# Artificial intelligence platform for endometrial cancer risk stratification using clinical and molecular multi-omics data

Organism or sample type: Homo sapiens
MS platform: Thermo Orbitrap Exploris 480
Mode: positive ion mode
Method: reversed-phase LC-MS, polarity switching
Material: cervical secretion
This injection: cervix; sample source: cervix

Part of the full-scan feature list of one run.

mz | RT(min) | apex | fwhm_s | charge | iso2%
605.640 | 5.35 | 6.4e6 | 3 | - | -
627.402 | 5.35 | 6.3e6 | 3 | 2 | -
616.646 | 5.35 | 5.7e6 | 3 | - | -
583.627 | 5.35 | 5.5e6 | 3 | - | -
616.395 | 5.35 | 5.4e6 | 5 | 2 | -
594.633 | 5.35 | 4.7e6 | 3 | 2 | -
627.653 | 5.36 | 6.5e6 | 3 | - | -
649.666 | 5.36 | 6.4e6 | 4 | 2 | -
638.659 | 5.36 | 5.5e6 | 4 | - | -
660.672 | 5.36 | 5.2e6 | 3 | 2 | -
638.910 | 5.36 | 5.1e6 | 3 | - | -
704.698 | 5.37 | 5.6e6 | 3 | - | -
682.686 | 5.37 | 5.0e6 | 3 | - | -
671.679 | 5.37 | 5.0e6 | 4 | 2 | -
611.392 | 5.38 | 5.0e6 | 5 | - | -
620.197 | 5.38 | 4.7e6 | 3 | - | -
171.149 | 5.41 | 1.7e7 | 3 | 1 | -
334.274 | 5.47 | 1.0e7 | 3 | 1 | -
288.217 | 5.52 | 9.9e6 | 4 | 1 | -
246.243 | 5.74 | 1.6e7 | 4 | 1 | -
347.230 | 5.89 | 5.9e6 | 3 | - | -
422.128 | 5.95 | 4.8e6 | 17 | - | -
314.232 | 5.99 | 8.2e6 | 4 | 1 | -
352.246 | 6.03 | 2.8e7 | 6 | 1 | -
294.243 | 6.03 | 6.7e6 | 5 | 1 | -
88.112 | 6.32 | 1.6e7 | 37 | - | -
316.248 | 6.32 | 1.1e7 | 4 | 1 | -
379.256 | 6.32 | 4.8e6 | 6 | 1 | -
228.269 | 6.33 | 1.2e7 | 5 | 1 | -
296.256 | 6.33 | 6.1e6 | 4 | - | -
274.274 | 6.34 | 1.5e8 | 4 | 1 | 2
102.128 | 6.34 | 6.8e7 | 40 | - | -
226.180 | 6.35 | 2.1e7 | 3 | 1 | -
266.173 | 6.35 | 1.4e7 | 3 | 1 | -
277.189 | 6.37 | 2.1e7 | 4 | 1 | -
255.207 | 6.37 | 1.9e7 | 4 | 1 | -
230.248 | 6.41 | 1.9e7 | 4 | 1 | -
118.123 | 6.43 | 4.3e7 | 40 | - | -
288.290 | 6.48 | 7.2e7 | 4 | 1 | 2
118.123 | 6.49 | 4.5e7 | 5 | - | -
132.138 | 6.49 | 3.9e7 | 40 | - | -
379.257 | 6.52 | 6.9e6 | 5 | 1 | -
244.264 | 6.54 | 8.9e6 | 4 | 1 | -
250.178 | 6.58 | 1.4e7 | 4 | 1 | -
228.196 | 6.58 | 1.2e7 | 3 | 1 | -
102.128 | 6.59 | 7.8e7 | 13 | - | -
118.123 | 6.59 | 5.1e7 | 4 | - | -
88.112 | 6.59 | 1.9e7 | 15 | 1 | -
74.060 | 6.59 | 1.3e7 | 62 | 1 | -
292.227 | 6.59 | 9.4e6 | 4 | 1 | -
332.219 | 6.59 | 5.6e6 | 4 | 1 | -
181.086 | 6.60 | 5.9e6 | 4 | - | -
158.154 | 6.61 | 1.4e7 | 5 | 1 | -
288.290 | 6.62 | 7.6e7 | 4 | 1 | 2
350.230 | 6.65 | 5.2e6 | 40 | - | -
354.261 | 6.66 | 7.5e6 | 4 | 1 | -
244.264 | 6.70 | 7.3e6 | 4 | - | -
332.219 | 6.70 | 6.0e6 | 5 | - | -
275.201 | 6.70 | 4.7e6 | 4 | - | -
304.299 | 6.72 | 2.0e9 | 4 | 1 | 3
212.237 | 6.72 | 5.1e7 | 5 | 1 | -
603.342 | 6.73 | 1.4e7 | 12 | 1 | 9
91.053 | 6.73 | 8.2e6 | 4 | - | -
91.055 | 6.73 | 6.1e6 | 4 | - | -
751.510 | 6.76 | 5.2e6 | 3 | - | -
292.202 | 6.76 | 4.9e6 | 4 | - | -
394.270 | 6.76 | 4.7e6 | 3 | - | -
376.259 | 6.78 | 6.3e8 | 4 | 1 | 3
477.379 | 6.78 | 8.6e7 | 4 | 1 | 6
393.286 | 6.78 | 8.1e7 | 4 | 1 | -
398.241 | 6.78 | 5.6e7 | 4 | 1 | 3
336.251 | 6.78 | 3.9e7 | 7 | 1 | -
463.364 | 6.78 | 3.1e7 | 4 | 1 | 6
296.258 | 6.78 | 3.0e7 | 7 | 1 | -
434.312 | 6.78 | 2.6e7 | 4 | 1 | -
477.345 | 6.78 | 1.9e7 | 4 | 1 | -
436.317 | 6.78 | 9.0e6 | 4 | - | -
261.222 | 6.78 | 6.8e6 | 5 | - | -
773.493 | 6.78 | 4.7e6 | 3 | - | -
354.261 | 6.79 | 1.3e7 | 7 | - | -
279.232 | 6.79 | 9.9e6 | 7 | 1 | -
278.248 | 6.79 | 9.4e6 | 11 | 1 | -
102.128 | 6.83 | 8.7e7 | 9 | - | -
88.112 | 6.83 | 2.1e7 | 15 | - | -
74.060 | 6.83 | 1.3e7 | 7 | - | -
118.123 | 6.84 | 5.6e7 | 25 | - | -
232.133 | 6.84 | 1.6e7 | 4 | 1 | -
302.305 | 6.89 | 4.4e7 | 5 | 1 | -
256.300 | 6.89 | 7.5e6 | 5 | 1 | -
88.112 | 6.90 | 2.2e7 | 7 | - | -
352.246 | 6.90 | 8.8e6 | 22 | 1 | -
304.286 | 6.90 | 5.6e6 | 4 | - | -
354.261 | 6.95 | 6.8e6 | 5 | - | -
258.279 | 6.96 | 5.7e6 | 5 | 1 | -
102.091 | 6.97 | 8.3e6 | 9 | - | -
316.321 | 7.02 | 1.9e7 | 4 | 1 | -
334.235 | 7.02 | 1.5e7 | 14 | 1 | -
294.243 | 7.02 | 6.5e6 | 19 | - | -
453.188 | 7.05 | 1.2e7 | 5 | 1 | -
297.133 | 7.05 | 6.8e6 | 7 | - | -
74.060 | 7.06 | 1.5e7 | 10 | - | -
88.112 | 7.07 | 2.4e7 | 7 | - | -
380.331 | 7.09 | 7.6e6 | 4 | 1 | -
272.295 | 7.09 | 4.7e6 | 4 | - | -
432.238 | 7.10 | 1.1e7 | 4 | 1 | -
135.080 | 7.10 | 5.8e6 | 4 | 1 | -
281.139 | 7.10 | 5.4e6 | 4 | 1 | -
415.211 | 7.11 | 1.6e8 | 4 | 1 | 4
437.193 | 7.11 | 9.2e7 | 4 | 1 | 5
473.264 | 7.11 | 3.7e7 | 5 | 1 | 5
119.086 | 7.11 | 2.2e7 | 3 | 1 | -
453.167 | 7.11 | 1.6e7 | 4 | 1 | 7
316.321 | 7.15 | 1.3e7 | 5 | 1 | -
304.285 | 7.15 | 1.0e7 | 4 | 1 | -
88.112 | 7.17 | 2.7e7 | 7 | - | -
74.060 | 7.19 | 1.7e7 | 7 | - | -
334.235 | 7.21 | 1.3e7 | 5 | 1 | -
332.331 | 7.23 | 1.5e7 | 5 | 1 | 4
74.060 | 7.24 | 1.7e7 | 7 | - | -
102.128 | 7.25 | 1.1e8 | 23 | - | -
88.112 | 7.25 | 2.5e7 | 5 | - | -
453.188 | 7.25 | 8.7e6 | 4 | 1 | -
414.300 | 7.29 | 8.3e6 | 4 | 1 | -
292.227 | 7.30 | 6.9e6 | 5 | 1 | -
332.220 | 7.30 | 5.6e6 | 4 | 1 | -
88.112 | 7.32 | 2.8e7 | 4 | - | -
102.091 | 7.32 | 1.0e7 | 7 | - | -
282.279 | 7.33 | 5.7e6 | 5 | 1 | -
118.123 | 7.35 | 6.9e7 | 21 | - | -
307.238 | 7.35 | 4.7e6 | 4 | - | -
102.128 | 7.36 | 1.2e8 | 15 | - | -
132.138 | 7.36 | 6.5e7 | 62 | - | -
336.251 | 7.36 | 4.8e7 | 13 | 1 | -
338.267 | 7.36 | 4.7e7 | 4 | 1 | 2
296.259 | 7.36 | 2.5e7 | 9 | 1 | -
298.274 | 7.36 | 2.2e7 | 4 | 1 | -
74.060 | 7.36 | 1.8e7 | 7 | - | -
280.264 | 7.36 | 1.1e7 | 4 | 1 | -
279.232 | 7.36 | 1.0e7 | 9 | 1 | -
314.269 | 7.36 | 8.5e6 | 8 | 1 | -
118.123 | 7.40 | 6.9e7 | 7 | - | -
284.331 | 7.40 | 9.1e6 | 5 | 1 | -
330.337 | 7.41 | 1.2e7 | 5 | 1 | -
338.267 | 7.46 | 6.2e7 | 4 | 1 | 3
298.274 | 7.46 | 3.6e7 | 4 | 1 | -
316.285 | 7.46 | 7.9e6 | 4 | 1 | -
280.264 | 7.46 | 7.4e6 | 5 | - | -
337.254 | 7.48 | 9.3e6 | 5 | - | -
296.259 | 7.50 | 2.8e7 | 4 | 1 | -
314.269 | 7.50 | 1.1e7 | 4 | 1 | -
279.232 | 7.50 | 1.0e7 | 4 | 1 | -
294.243 | 7.53 | 2.9e7 | 5 | 1 | -
316.225 | 7.53 | 1.9e7 | 5 | 1 | -
254.248 | 7.53 | 7.1e6 | 15 | - | -
318.240 | 7.55 | 2.2e7 | 6 | 1 | -
278.248 | 7.55 | 2.2e7 | 7 | 1 | -
334.235 | 7.55 | 1.7e7 | 9 | 1 | -
261.222 | 7.55 | 8.7e6 | 7 | 1 | -
88.112 | 7.56 | 3.0e7 | 11 | - | -
102.091 | 7.57 | 1.1e7 | 20 | - | -
132.138 | 7.58 | 6.8e7 | 3 | - | -
235.169 | 7.65 | 4.8e6 | 3 | - | -
74.060 | 7.66 | 1.8e7 | 14 | - | -
88.112 | 7.67 | 3.2e7 | 5 | - | -
433.178 | 7.68 | 1.7e7 | 4 | 1 | 32
491.231 | 7.68 | 6.5e6 | 3 | 1 | 32
118.123 | 7.70 | 7.7e7 | 14 | - | -
316.225 | 7.70 | 2.1e7 | 3 | 1 | -
277.216 | 7.70 | 9.0e6 | 4 | 1 | -
254.248 | 7.70 | 5.1e6 | 4 | 1 | -
95.086 | 7.71 | 4.8e6 | 4 | - | -
280.264 | 7.72 | 2.9e8 | 4 | 1 | 2
320.256 | 7.72 | 1.8e8 | 4 | 1 | 2
263.237 | 7.72 | 7.5e7 | 4 | 1 | -
245.227 | 7.72 | 3.0e7 | 4 | 1 | -
132.138 | 7.73 | 7.3e7 | 9 | - | -
74.060 | 7.76 | 2.0e7 | 5 | - | -
102.128 | 7.77 | 1.4e8 | 16 | - | -
88.112 | 7.77 | 3.5e7 | 5 | - | -
169.122 | 7.81 | 9.8e6 | 3 | 1 | -
298.265 | 7.81 | 6.1e6 | 3 | - | -
102.128 | 7.86 | 1.5e8 | 6 | - | -
118.123 | 7.87 | 9.5e7 | 20 | - | -
88.112 | 7.87 | 3.8e7 | 10 | - | -
149.023 | 7.87 | 2.5e7 | 3 | 1 | -
74.060 | 7.87 | 2.1e7 | 8 | - | -
183.138 | 7.87 | 1.2e7 | 3 | 1 | -
301.141 | 7.87 | 7.0e6 | 4 | 1 | -
205.086 | 7.87 | 5.2e6 | 3 | - | -
280.264 | 7.88 | 4.8e8 | 5 | 1 | 2
296.258 | 7.88 | 3.9e8 | 5 | 1 | 2
318.240 | 7.88 | 2.7e8 | 5 | 1 | -
320.256 | 7.88 | 1.5e8 | 5 | 1 | 2
263.237 | 7.88 | 1.2e8 | 5 | 1 | 2
279.232 | 7.88 | 1.2e8 | 5 | 1 | 2
245.227 | 7.88 | 5.0e7 | 4 | 1 | 2
251.237 | 7.88 | 2.7e7 | 5 | 1 | -
95.086 | 7.88 | 8.8e6 | 5 | - | -
81.070 | 7.88 | 7.8e6 | 5 | - | -
198.185 | 7.88 | 5.9e6 | 4 | - | -
109.101 | 7.88 | 5.2e6 | 5 | - | -
354.311 | 7.90 | 2.2e7 | 5 | 1 | -
261.222 | 7.90 | 1.8e7 | 4 | 1 | -
233.227 | 7.90 | 1.0e7 | 4 | - | -
339.289 | 7.90 | 7.5e6 | 4 | 1 | -
334.214 | 7.90 | 6.7e6 | 4 | - | -
243.211 | 7.90 | 5.8e6 | 4 | 1 | -
613.491 | 7.90 | 5.4e6 | 3 | 1 | -
200.201 | 7.91 | 1.5e8 | 3 | 1 | -
312.363 | 7.91 | 8.7e6 | 6 | 1 | -
74.060 | 7.93 | 2.0e7 | 5 | - | -
468.308 | 7.95 | 5.6e6 | 3 | 1 | -
424.342 | 7.96 | 1.2e7 | 3 | 1 | -
102.128 | 7.98 | 1.6e8 | 6 | - | -
296.259 | 7.99 | 1.6e8 | 4 | - | -
233.227 | 7.99 | 1.6e7 | 3 | 1 | -
261.222 | 7.99 | 1.5e7 | 4 | 1 | -
243.211 | 7.99 | 5.9e6 | 3 | 1 | -
678.479 | 8.05 | 4.8e6 | 4 | 1 | -
494.324 | 8.07 | 6.0e6 | 7 | 1 | -
568.340 | 8.08 | 7.8e6 | 4 | 1 | -
74.060 | 8.11 | 2.2e7 | 8 | - | -
102.091 | 8.11 | 1.3e7 | 29 | - | -
88.112 | 8.12 | 4.2e7 | 8 | - | -
590.426 | 8.12 | 5.1e6 | 4 | 1 | -
282.279 | 8.13 | 1.7e7 | 4 | 1 | -
322.272 | 8.13 | 5.6e6 | 3 | - | -
544.340 | 8.16 | 2.9e7 | 3 | 1 | 6
566.322 | 8.16 | 6.0e6 | 3 | 1 | -
526.293 | 8.16 | 4.7e6 | 4 | 1 | -
554.288 | 8.17 | 5.2e6 | 3 | 1 | -
298.274 | 8.18 | 1.1e8 | 6 | 1 | 2
320.256 | 8.18 | 1.0e8 | 7 | 1 | -
339.300 | 8.18 | 2.7e7 | 7 | 1 | 21
281.248 | 8.18 | 9.7e6 | 6 | 1 | -
253.253 | 8.18 | 7.6e6 | 5 | - | -
299.259 | 8.19 | 7.6e6 | 5 | 1 | -
678.254 | 8.19 | 6.5e6 | 4 | 1 | -
520.340 | 8.22 | 8.0e7 | 3 | 1 | 5
542.321 | 8.22 | 1.5e7 | 3 | 1 | -
776.573 | 8.22 | 6.4e6 | 4 | 1 | -
102.128 | 8.23 | 1.7e8 | 9 | - | -
356.327 | 8.23 | 8.8e6 | 7 | - | -
280.264 | 8.24 | 1.8e8 | 6 | 1 | 2
118.123 | 8.24 | 1.0e8 | 13 | - | -
132.138 | 8.24 | 9.5e7 | 32 | - | -
263.237 | 8.24 | 5.4e7 | 7 | 1 | -
245.227 | 8.24 | 2.2e7 | 7 | 1 | -
156.138 | 8.24 | 9.0e6 | 7 | 1 | -
732.546 | 8.24 | 8.7e6 | 3 | 1 | -
109.101 | 8.24 | 4.9e6 | 7 | - | -
81.070 | 8.24 | 4.7e6 | 7 | - | -
400.342 | 8.25 | 2.7e7 | 4 | 1 | 4
530.288 | 8.25 | 1.2e7 | 3 | 1 | -
502.293 | 8.25 | 9.7e6 | 3 | 1 | -
102.128 | 8.27 | 1.8e8 | 3 | - | -
688.520 | 8.27 | 9.1e6 | 4 | 1 | -
489.366 | 8.29 | 9.9e6 | 7 | 1 | -
525.437 | 8.29 | 8.5e6 | 5 | - | -
478.293 | 8.29 | 6.7e6 | 4 | 1 | -
644.494 | 8.30 | 9.9e6 | 4 | 1 | -
506.288 | 8.30 | 4.8e6 | 3 | - | -
382.441 | 8.33 | 1.2e8 | 5 | 1 | 4
570.457 | 8.34 | 5.6e6 | 8 | 1 | 8
512.416 | 8.35 | 1.1e7 | 4 | 1 | -
600.468 | 8.35 | 1.0e7 | 4 | 1 | -
526.432 | 8.35 | 6.9e6 | 10 | 1 | -
426.358 | 8.36 | 2.3e7 | 4 | 1 | 4
546.355 | 8.37 | 6.0e6 | 4 | 1 | -
556.442 | 8.38 | 1.0e7 | 3 | 1 | -
468.389 | 8.39 | 8.2e6 | 4 | 1 | -
102.128 | 8.40 | 1.9e8 | 9 | - | -
132.138 | 8.40 | 9.3e7 | 8 | - | -
496.340 | 8.40 | 3.6e7 | 4 | 1 | -
518.322 | 8.40 | 7.5e6 | 3 | 1 | -
116.107 | 8.43 | 3.7e7 | 99 | - | -
76.076 | 8.43 | 6.4e6 | 82 | - | -
118.123 | 8.44 | 1.1e8 | 11 | - | -
482.405 | 8.44 | 6.4e6 | 8 | 1 | -
294.243 | 8.47 | 2.4e7 | 4 | 1 | -
277.216 | 8.47 | 1.3e7 | 5 | 1 | -
658.510 | 8.49 | 6.5e6 | 4 | 1 | -
610.371 | 8.50 | 5.4e6 | 3 | 1 | -
496.339 | 8.51 | 4.0e8 | 4 | 1 | 5
228.232 | 8.51 | 1.1e8 | 3 | 1 | -
518.322 | 8.51 | 3.4e7 | 4 | 1 | 5
991.672 | 8.51 | 2.3e7 | 3 | 1 | 16
280.250 | 8.51 | 1.1e7 | 4 | 1 | -
184.073 | 8.51 | 5.9e6 | 4 | - | -
424.363 | 8.51 | 5.2e6 | 4 | 1 | -
614.484 | 8.53 | 1.3e7 | 4 | 1 | 9
102.128 | 8.54 | 2.0e8 | 12 | - | -
458.472 | 8.54 | 5.3e6 | 5 | 1 | -
118.123 | 8.55 | 1.1e8 | 7 | - | -
570.457 | 8.57 | 1.7e7 | 4 | 1 | 8
522.355 | 8.59 | 1.0e8 | 4 | 1 | 6
454.293 | 8.59 | 9.1e6 | 4 | 1 | -
544.337 | 8.59 | 8.4e6 | 4 | 1 | -
526.431 | 8.60 | 2.0e7 | 4 | 1 | 6
352.307 | 8.61 | 1.2e7 | 4 | 1 | -
808.585 | 8.61 | 6.7e6 | 32 | 1 | -
254.248 | 8.62 | 6.8e6 | 3 | 1 | -
783.572 | 8.64 | 8.6e6 | 60 | - | -
74.060 | 8.65 | 2.5e7 | 27 | - | -
482.405 | 8.66 | 1.5e7 | 3 | 1 | 6
508.303 | 8.66 | 7.8e6 | 3 | 1 | -
782.569 | 8.67 | 1.7e7 | 64 | - | -
480.309 | 8.67 | 1.5e7 | 4 | 1 | -
367.284 | 8.67 | 6.1e6 | 3 | 1 | -
88.112 | 8.68 | 4.7e7 | 34 | - | -
352.321 | 8.68 | 9.1e6 | 5 | 1 | -
336.326 | 8.68 | 6.7e6 | 4 | 1 | -
74.060 | 8.69 | 2.5e7 | 5 | - | -
637.305 | 8.69 | 1.2e7 | 4 | 1 | 9
438.379 | 8.70 | 6.5e6 | 5 | 1 | -
480.345 | 8.71 | 1.2e7 | 4 | 1 | -
88.112 | 8.72 | 4.5e7 | 3 | - | -
666.434 | 8.72 | 5.0e6 | 4 | 1 | -
732.553 | 8.75 | 1.1e7 | 33 | 1 | 15
81.070 | 8.75 | 7.9e6 | 3 | - | -
198.185 | 8.75 | 7.8e6 | 3 | - | -
777.544 | 8.75 | 5.0e6 | 4 | 2 | -
156.138 | 8.75 | 4.8e6 | 3 | - | -
175.148 | 8.75 | 4.7e6 | 3 | - | -
280.263 | 8.76 | 6.1e8 | 3 | 1 | 2
263.237 | 8.76 | 1.7e8 | 3 | 1 | 2
118.123 | 8.76 | 1.3e8 | 13 | - | -
132.138 | 8.76 | 1.2e8 | 21 | - | -
245.227 | 8.76 | 6.0e7 | 3 | 1 | -
559.519 | 8.76 | 1.4e7 | 3 | 1 | -
482.361 | 8.76 | 1.1e7 | 3 | 1 | -
95.086 | 8.76 | 9.1e6 | 3 | - | -
755.531 | 8.76 | 7.7e6 | 3 | 2 | -
184.170 | 8.76 | 6.4e6 | 3 | - | -
224.201 | 8.76 | 5.2e6 | 3 | - | -
210.185 | 8.76 | 4.8e6 | 3 | - | -
351.323 | 8.77 | 1.1e7 | 4 | - | -
716.552 | 8.77 | 6.9e6 | 4 | 1 | -
102.128 | 8.78 | 2.2e8 | 11 | - | -
733.518 | 8.78 | 7.3e6 | 3 | 2 | -
428.373 | 8.79 | 1.3e7 | 4 | 1 | -
780.551 | 8.79 | 5.1e6 | 18 | - | -
711.505 | 8.80 | 7.5e6 | 3 | 2 | -
584.473 | 8.81 | 8.7e6 | 4 | - | -
508.376 | 8.81 | 8.1e6 | 4 | 1 | -
672.526 | 8.81 | 7.2e6 | 4 | 1 | -
438.298 | 8.82 | 1.9e7 | 4 | 1 | -
689.492 | 8.82 | 7.3e6 | 4 | 2 | -
74.060 | 8.84 | 2.8e7 | 11 | - | -
102.091 | 8.85 | 1.6e7 | 11 | - | -
540.447 | 8.85 | 1.1e7 | 3 | 1 | -
628.499 | 8.85 | 8.5e6 | 4 | 1 | -
667.479 | 8.85 | 7.4e6 | 3 | 2 | -
650.439 | 8.85 | 5.3e6 | 3 | 1 | -
645.466 | 8.87 | 6.8e6 | 4 | 2 | -
464.313 | 8.87 | 6.3e6 | 3 | 1 | -
118.123 | 8.88 | 1.2e8 | 4 | 1 | -
496.421 | 8.89 | 7.9e6 | 5 | 1 | -
623.453 | 8.89 | 5.2e6 | 3 | 2 | -
601.439 | 8.91 | 5.0e6 | 3 | 2 | -
86.097 | 8.92 | 2.2e7 | 90 | - | -
256.264 | 8.92 | 4.8e6 | 3 | - | -
102.128 | 8.94 | 2.4e8 | 20 | - | -
88.112 | 8.94 | 5.4e7 | 16 | - | -
74.060 | 8.94 | 2.9e7 | 3 | - | -
435.394 | 8.94 | 1.0e7 | 3 | 1 | -
270.279 | 8.94 | 8.2e6 | 3 | - | -
665.797 | 8.96 | 5.1e6 | 3 | 3 | -
758.569 | 8.97 | 1.4e8 | 27 | 1 | 14
651.121 | 8.97 | 6.0e6 | 3 | 3 | -
84.286 | 8.97 | 4.8e6 | 27 | - | -
636.446 | 8.99 | 5.7e6 | 4 | 3 | -
524.371 | 9.00 | 1.2e8 | 3 | 1 | 5
74.060 | 9.00 | 2.9e7 | 4 | - | -
102.091 | 9.01 | 1.6e7 | 7 | - | -
621.770 | 9.01 | 7.8e6 | 3 | 3 | -
88.112 | 9.02 | 5.3e7 | 7 | - | -
116.107 | 9.02 | 4.6e7 | 38 | - | -
74.060 | 9.02 | 2.9e7 | 2 | - | -
607.095 | 9.02 | 7.1e6 | 3 | 3 | -
256.263 | 9.03 | 1.6e9 | 3 | 1 | 1
297.290 | 9.03 | 2.7e7 | 3 | 1 | -
316.321 | 9.03 | 1.0e7 | 3 | - | -
72.081 | 9.03 | 9.4e6 | 73 | - | -
511.520 | 9.03 | 8.2e6 | 3 | - | -
592.420 | 9.03 | 6.6e6 | 3 | 3 | -
879.612 | 9.05 | 5.5e6 | 3 | 2 | -
577.744 | 9.06 | 8.3e6 | 3 | 3 | -
857.599 | 9.06 | 8.2e6 | 3 | 2 | -
835.587 | 9.07 | 7.7e6 | 3 | 2 | -
482.324 | 9.08 | 8.4e6 | 3 | 1 | -
247.242 | 9.09 | 5.0e7 | 4 | 1 | -
607.391 | 9.09 | 1.6e7 | 9 | - | -
724.527 | 9.09 | 1.1e7 | 11 | - | -
240.232 | 9.09 | 8.9e6 | 5 | 1 | -
813.573 | 9.09 | 6.2e6 | 4 | 2 | -
235.238 | 9.09 | 5.4e6 | 9 | - | -
95.086 | 9.09 | 5.4e6 | 5 | - | -
282.279 | 9.10 | 1.9e9 | 5 | 1 | 2
265.253 | 9.10 | 1.0e8 | 5 | 1 | 2
